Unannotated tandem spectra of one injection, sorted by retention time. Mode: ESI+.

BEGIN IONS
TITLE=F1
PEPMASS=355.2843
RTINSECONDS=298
90.9789 23
187.0236 5
222.0621 15
237.1565 16
303.6685 15
313.1971 4
326.9212 10
351.0764 13
353.2759 25
355.2870 100
END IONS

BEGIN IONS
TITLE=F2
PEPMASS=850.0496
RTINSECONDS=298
230.9362 22
267.0040 26
337.0845 22
349.0646 19
365.1135 33
429.8779 29
451.9706 20
533.0277 20
539.2036 19
543.8649 20
563.9479 18
643.8930 27
695.9975 21
787.9821 28
807.9371 23
807.9915 100
809.0083 61
850.0600 45
END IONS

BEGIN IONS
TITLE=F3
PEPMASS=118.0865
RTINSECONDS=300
118.0876 100
118.1265 14
END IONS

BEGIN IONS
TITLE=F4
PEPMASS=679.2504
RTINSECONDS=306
337.1037 61
338.1047 11
365.1350 100
366.1388 20
367.1406 2
END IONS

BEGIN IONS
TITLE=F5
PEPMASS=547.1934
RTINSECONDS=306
95.0113 3
115.9513 3
202.9657 3
203.0658 3
229.9149 3
233.0732 18
234.0807 3
235.0891 3
249.8263 4
261.0736 3
336.9755 3
337.0424 11
337.1024 100
338.0127 3
338.1104 16
339.1097 4
435.4597 2
447.3013 4
END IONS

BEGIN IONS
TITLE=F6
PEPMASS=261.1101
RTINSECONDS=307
261.1062 100
END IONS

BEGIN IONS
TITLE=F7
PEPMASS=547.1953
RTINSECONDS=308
175.9901 4
229.9306 4
232.0996 3
233.0195 3
233.0789 13
234.0885 3
238.9565 3
255.1912 3
270.1017 3
322.8406 3
337.1065 100
338.1064 15
339.0614 3
339.1101 4
357.2381 4
364.8393 4
427.1142 3
544.1394 2
END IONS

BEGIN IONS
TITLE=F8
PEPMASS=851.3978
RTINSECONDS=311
227.9211 6
248.9249 5
300.9068 6
303.1144 5
319.9400 5
436.9978 5
437.0928 5
437.1927 100
438.1271 9
438.1723 13
438.1966 16
439.1765 5
488.0308 5
581.1912 4
656.0005 6
675.9882 9
807.9894 18
808.0332 15
END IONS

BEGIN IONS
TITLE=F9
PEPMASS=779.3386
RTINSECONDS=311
235.0905 3
305.9533 3
344.6617 2
365.1309 15
366.1060 3
366.1485 4
419.0854 2
435.1236 3
437.0689 4
437.1928 100
438.1950 24
438.2546 2
439.2047 7
571.0338 2
678.9064 3
683.2239 4
709.9589 2
736.0359 3
END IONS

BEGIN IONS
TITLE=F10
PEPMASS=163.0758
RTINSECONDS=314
105.0370 21
163.0746 100
END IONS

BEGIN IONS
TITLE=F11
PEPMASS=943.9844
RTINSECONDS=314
131.8728 6
259.0663 7
280.1771 8
337.0874 7
363.1971 9
398.9096 6
426.9205 5
437.1938 6
545.9255 7
604.0920 6
629.9194 10
634.8918 5
665.1375 12
703.4091 6
742.1459 6
807.7379 6
883.0630 7
943.9921 100
END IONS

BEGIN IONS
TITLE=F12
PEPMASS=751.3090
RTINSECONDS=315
228.7485 2
294.8163 5
310.0165 11
337.0168 11
367.1294 5
406.9357 6
435.0757 13
437.1278 7
437.1907 100
438.1658 21
456.1085 10
543.1832 8
622.3124 5
695.3189 5
711.8515 2
711.9441 4
711.9929 9
749.0248 8
END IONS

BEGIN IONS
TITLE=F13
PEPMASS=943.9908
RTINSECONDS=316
337.0993 18
339.2166 24
358.8157 10
406.9141 6
408.0584 5
539.2878 6
621.2476 11
663.3236 5
674.2849 7
688.3542 5
727.6464 6
816.7292 9
831.8817 6
901.0508 6
906.4089 7
929.2595 6
941.5681 8
943.9957 100
END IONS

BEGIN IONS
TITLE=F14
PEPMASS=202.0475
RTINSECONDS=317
131.1041 16
177.9633 41
178.9875 24
179.9439 19
202.0491 100
END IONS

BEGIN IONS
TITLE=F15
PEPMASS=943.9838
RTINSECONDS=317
177.0969 8
337.0687 5
358.2525 8
368.1932 7
400.8734 9
465.0125 7
493.0477 8
565.9097 3
605.9782 7
698.1739 2
782.2050 5
813.3599 3
885.2754 4
905.0347 6
927.0549 4
929.0672 2
931.0115 4
943.9963 100
END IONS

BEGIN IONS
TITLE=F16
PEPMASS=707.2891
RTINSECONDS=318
245.0366 7
248.0779 4
267.0941 4
335.2241 4
337.0598 9
337.1062 17
365.0645 5
365.1357 100
365.2156 6
366.0285 6
366.1400 17
389.0136 6
394.9477 5
395.0664 8
409.0502 9
594.2642 5
611.9478 5
687.0726 4
END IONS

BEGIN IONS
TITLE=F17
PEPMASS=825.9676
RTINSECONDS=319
229.8939 12
243.8696 18
247.9322 17
268.8716 13
297.8959 12
322.9780 16
337.1076 22
337.8928 20
343.9464 22
386.9517 17
448.8783 13
503.9394 16
545.9397 16
558.9396 12
581.9188 30
694.0518 23
763.0245 14
825.9732 100
END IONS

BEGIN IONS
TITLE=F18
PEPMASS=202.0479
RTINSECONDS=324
83.0244 15
142.1702 3
171.0244 7
182.0113 8
202.0464 100
END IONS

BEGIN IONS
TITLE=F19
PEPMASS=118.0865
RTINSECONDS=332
89.9386 15
118.0883 100
END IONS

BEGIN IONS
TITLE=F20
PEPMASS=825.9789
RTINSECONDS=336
212.9272 16
237.0236 19
241.9032 18
242.0302 16
243.8896 23
320.9220 22
337.0636 19
360.1714 25
366.1517 22
405.0732 18
449.7660 18
469.8336 26
495.9395 31
521.7693 23
562.9202 21
711.9543 24
789.9886 17
825.9712 100
END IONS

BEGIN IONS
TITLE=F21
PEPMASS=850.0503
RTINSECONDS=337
153.9862 20
260.0222 19
299.9213 17
319.9185 20
319.9449 15
339.8218 14
359.1117 14
376.9833 17
391.0568 13
391.9330 15
405.1449 13
431.9341 14
471.9705 16
545.2839 18
568.0391 18
640.9271 14
807.9990 100
850.0386 18
END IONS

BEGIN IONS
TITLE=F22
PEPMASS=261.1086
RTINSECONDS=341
219.0337 9
261.1058 100
END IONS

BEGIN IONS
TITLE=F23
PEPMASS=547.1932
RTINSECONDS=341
160.9851 4
203.0441 4
218.0878 6
233.0732 24
249.0605 3
283.2376 6
302.7392 4
308.9709 3
319.9261 3
334.3289 3
335.2245 3
337.1037 100
338.1032 29
339.0186 5
341.3247 3
415.1221 5
454.9392 5
514.2051 4
END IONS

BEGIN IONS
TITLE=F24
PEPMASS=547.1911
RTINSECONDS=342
189.0282 3
198.0204 4
233.0768 13
320.9225 5
322.8313 3
337.0098 5
337.1042 100
338.0538 3
338.0775 8
338.1091 14
339.2076 3
341.8929 4
358.9656 5
367.1594 3
391.0926 3
438.1875 4
476.9289 5
503.0746 5
END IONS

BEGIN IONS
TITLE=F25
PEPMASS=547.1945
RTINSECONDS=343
223.0417 3
228.0654 3
233.0797 17
234.0856 4
238.9588 4
239.1600 3
297.0782 3
323.3183 2
335.0865 2
337.0328 2
337.1016 100
338.0987 17
338.1458 5
339.1147 11
377.1026 4
389.9742 3
401.0212 2
411.9469 3
END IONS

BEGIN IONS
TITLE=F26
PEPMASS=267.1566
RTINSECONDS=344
80.9477 21
123.0823 5
161.1121 23
169.0977 15
173.1481 21
209.1031 28
249.1409 10
250.0228 24
264.9880 24
265.1468 31
267.1527 100
END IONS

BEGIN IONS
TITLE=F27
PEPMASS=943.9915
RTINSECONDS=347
217.0768 10
267.7425 6
285.0739 8
321.1469 8
404.2141 8
408.0754 9
455.1204 10
481.0787 9
553.2071 5
568.2526 13
569.0292 7
661.9548 7
825.0526 8
843.0634 6
898.9254 4
900.8980 8
923.8641 6
943.9905 100
END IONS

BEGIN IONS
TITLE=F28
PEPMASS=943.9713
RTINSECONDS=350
205.0820 73
244.0529 59
284.0470 79
337.0848 37
382.8598 70
440.1084 36
445.0708 61
556.0749 74
586.2687 26
627.0590 41
665.2520 100
750.0534 39
759.9353 43
872.1138 27
883.6042 37
941.0327 51
END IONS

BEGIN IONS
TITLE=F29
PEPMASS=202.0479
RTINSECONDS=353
156.9828 51
188.1238 100
END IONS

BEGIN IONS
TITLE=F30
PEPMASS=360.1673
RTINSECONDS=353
105.0287 11
129.0611 14
155.9736 18
160.9870 16
162.9557 11
163.0760 100
163.8596 5
164.0707 11
164.0885 24
233.0565 15
273.1779 9
338.2082 10
340.2156 12
END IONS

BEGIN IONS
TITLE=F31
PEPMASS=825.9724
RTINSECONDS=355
118.9414 100
245.8793 52
263.9136 51
265.8847 80
326.9312 86
337.1205 54
337.8996 54
355.8914 51
401.0154 79
469.9334 56
478.1313 77
529.2760 51
532.9377 56
559.9321 69
579.9111 59
583.2493 59
675.9774 63
746.9811 56
END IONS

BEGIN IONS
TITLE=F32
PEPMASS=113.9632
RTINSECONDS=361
110.9703 80
113.9642 100
END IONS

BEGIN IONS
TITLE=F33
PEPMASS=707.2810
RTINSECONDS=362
238.9987 8
274.0680 5
316.1043 5
337.0115 6
337.0568 7
337.0893 11
338.0864 6
349.1708 6
357.2278 5
365.1305 100
365.3367 9
366.1355 41
367.1912 5
395.0628 7
397.0476 6
479.2773 7
543.0355 6
612.4362 6
END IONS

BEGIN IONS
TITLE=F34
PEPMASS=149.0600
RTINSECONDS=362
105.0339 21
149.0597 100
END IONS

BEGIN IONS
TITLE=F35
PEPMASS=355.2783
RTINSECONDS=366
117.0771 81
200.9794 53
211.1687 60
261.2272 82
274.9130 100
283.0180 63
296.0804 49
314.2674 63
331.2816 94
331.3142 40
331.8965 38
333.3154 59
336.3248 97
345.2356 44
353.0514 82
END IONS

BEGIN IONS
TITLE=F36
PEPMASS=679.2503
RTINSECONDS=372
337.1036 48
338.1104 11
339.1077 3
365.0327 3
365.1348 100
366.1355 19
367.1317 3
END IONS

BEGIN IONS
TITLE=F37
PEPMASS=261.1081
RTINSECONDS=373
189.0613 100
END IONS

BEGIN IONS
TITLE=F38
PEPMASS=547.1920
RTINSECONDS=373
115.9589 13
133.9724 6
228.9063 6
233.0703 27
284.7994 10
291.0004 4
309.1658 7
333.9595 4
336.8195 10
336.9824 8
337.1060 100
337.7422 4
338.0692 11
338.1145 30
339.0851 6
345.1812 4
509.1360 5
524.9949 6
END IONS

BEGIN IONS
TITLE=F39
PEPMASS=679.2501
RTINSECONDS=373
337.1038 57
338.1044 14
365.1325 100
366.1342 33
367.0966 2
367.1515 3
END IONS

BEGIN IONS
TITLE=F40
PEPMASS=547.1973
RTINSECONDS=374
115.9625 4
212.9863 4
233.0787 29
246.9226 5
261.1144 5
297.0356 6
319.9471 5
320.8824 4
334.9872 6
336.1161 4
337.0005 5
337.1038 100
337.1625 3
338.0460 4
338.1174 25
339.1031 6
351.9792 5
473.1143 6
END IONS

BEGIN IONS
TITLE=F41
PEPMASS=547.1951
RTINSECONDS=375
115.9630 4
233.0177 4
233.0799 13
250.8738 3
259.1891 5
332.9842 3
335.0838 5
337.1022 100
338.0220 3
338.0665 7
338.1044 18
340.0970 3
406.9012 3
433.8336 3
480.9630 5
505.2753 3
517.9753 4
522.9631 3
END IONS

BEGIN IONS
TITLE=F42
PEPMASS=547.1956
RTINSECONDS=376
125.0972 4
227.9102 6
233.0729 17
245.9280 3
267.0880 4
321.9362 4
332.2242 5
336.9732 6
337.0118 5
337.0682 28
337.1040 100
337.9659 5
338.1025 28
339.0880 4
339.1204 5
406.9290 4
429.1338 4
463.1292 5
END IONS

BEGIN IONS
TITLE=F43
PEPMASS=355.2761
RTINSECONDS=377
96.9862 21
105.0346 30
219.0442 17
232.7377 11
233.1786 14
258.9175 14
286.1878 11
295.1396 13
313.2923 31
326.7795 14
331.2388 17
331.2888 21
331.3098 25
332.2859 14
332.3135 11
339.1797 12
353.0746 20
355.2798 100
END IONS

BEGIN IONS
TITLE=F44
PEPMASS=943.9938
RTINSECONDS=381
221.9205 11
253.1578 11
337.0990 14
468.8245 10
512.0379 11
565.1161 10
588.3803 10
702.9916 9
733.2262 13
835.5146 7
905.9663 5
943.9957 100
END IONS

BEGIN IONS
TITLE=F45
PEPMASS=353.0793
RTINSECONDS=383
81.0738 13
89.0405 24
105.0337 23
107.0791 13
129.0509 17
178.9855 19
222.0596 15
246.0027 15
264.2241 4
297.0537 20
314.9659 18
327.1783 15
331.0623 11
331.3127 100
END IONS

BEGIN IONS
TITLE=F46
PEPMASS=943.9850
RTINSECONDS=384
185.0825 8
278.8953 8
337.0774 10
361.0931 12
571.0432 5
595.4939 12
627.3607 8
630.0567 5
685.2781 5
831.0905 6
923.7192 6
939.9297 5
940.7529 7
943.9969 100
END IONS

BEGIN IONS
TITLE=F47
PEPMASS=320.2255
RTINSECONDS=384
139.1163 100
227.0283 74
254.0913 51
END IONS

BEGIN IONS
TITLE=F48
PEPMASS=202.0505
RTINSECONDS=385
160.9596 100
178.9846 39
179.1570 51
END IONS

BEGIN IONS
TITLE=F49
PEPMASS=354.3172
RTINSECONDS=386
147.0910 50
215.0195 43
222.0510 60
230.1329 40
253.2674 34
287.1514 57
314.2850 32
314.8968 50
330.0107 83
331.2627 43
331.3080 100
332.2521 63
332.2745 61
332.3158 44
335.1741 38
337.2911 39
339.2873 26
349.3178 16
END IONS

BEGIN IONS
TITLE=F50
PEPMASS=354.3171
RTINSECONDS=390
97.0471 16
185.1275 21
195.0852 15
202.0570 16
205.0830 13
230.1588 31
271.2452 18
292.9445 19
295.1609 19
311.0217 13
313.2676 29
313.2985 24
314.2773 23
331.3008 100
334.2826 30
335.2747 16
349.3155 18
354.3164 62
END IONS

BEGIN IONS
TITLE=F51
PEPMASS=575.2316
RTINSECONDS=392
233.0821 7
261.0828 7
261.1101 38
262.1165 16
325.1815 25
337.0756 56
337.1109 61
337.9340 16
338.1097 16
365.1314 100
366.1266 36
367.1392 8
381.2277 15
417.0792 14
515.0594 8
519.1729 12
530.9786 7
573.3248 11
END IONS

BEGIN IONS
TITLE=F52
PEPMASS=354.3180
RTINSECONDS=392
95.0168 23
99.0655 20
105.0350 32
229.0512 16
230.1296 19
273.1752 25
278.9346 9
293.2492 22
331.1978 12
331.2547 57
331.2987 80
333.0461 15
333.3045 30
335.1326 16
354.3165 100
END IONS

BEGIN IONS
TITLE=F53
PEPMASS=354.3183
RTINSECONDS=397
90.0598 27
99.0629 21
147.0793 27
149.0499 22
222.0602 19
284.9321 31
296.9811 20
313.2893 30
314.3016 20
321.2403 28
329.2753 21
331.1664 21
331.2984 27
331.3079 42
332.3130 18
337.2360 19
349.3086 24
354.3191 100
END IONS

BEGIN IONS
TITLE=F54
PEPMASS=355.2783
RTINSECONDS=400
253.2869 18
261.9706 11
288.9134 16
298.2348 20
313.2536 23
313.3005 29
331.2234 11
331.2742 29
331.3085 45
332.2925 32
332.3207 22
350.3124 26
353.2769 16
355.2736 100
END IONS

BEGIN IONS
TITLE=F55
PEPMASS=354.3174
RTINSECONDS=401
93.0373 16
95.0145 16
113.0642 18
117.0739 16
125.1209 14
204.9791 12
222.0523 17
230.1327 12
233.0437 16
313.2896 23
314.2953 15
329.8584 13
331.2468 11
331.3078 100
332.2507 12
332.3013 37
333.2793 20
333.3027 14
END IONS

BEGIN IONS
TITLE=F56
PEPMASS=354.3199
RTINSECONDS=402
99.0575 26
105.0332 17
111.1172 30
117.0790 17
147.0880 23
160.9638 20
233.0678 13
306.1292 17
313.2728 42
313.3042 23
327.1088 9
331.3015 100
332.3110 28
333.0564 12
333.0991 11
333.2901 29
349.3091 15
350.3018 12
END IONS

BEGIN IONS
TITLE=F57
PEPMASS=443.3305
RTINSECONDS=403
233.0715 21
315.0582 13
382.1688 12
422.2660 5
422.8701 6
443.3273 100
END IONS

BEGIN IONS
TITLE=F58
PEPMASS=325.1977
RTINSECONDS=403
158.1316 8
165.1268 10
217.8310 8
225.1112 11
265.2523 9
266.2459 3
283.2587 3
286.0048 7
325.1929 100
END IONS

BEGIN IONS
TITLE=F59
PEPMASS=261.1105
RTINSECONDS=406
243.1648 9
261.1082 100
END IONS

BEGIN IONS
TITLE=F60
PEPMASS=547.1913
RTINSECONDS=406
185.9489 3
214.9294 5
226.9574 4
233.0763 14
248.9215 3
269.9206 3
319.9279 5
337.0390 10
337.1065 100
338.0651 7
338.1021 16
353.0375 4
366.0985 5
415.1177 3
417.0051 3
524.8038 3
526.9680 4
543.9614 6
END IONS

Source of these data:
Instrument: maXis
Method: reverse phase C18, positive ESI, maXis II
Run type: blank
Data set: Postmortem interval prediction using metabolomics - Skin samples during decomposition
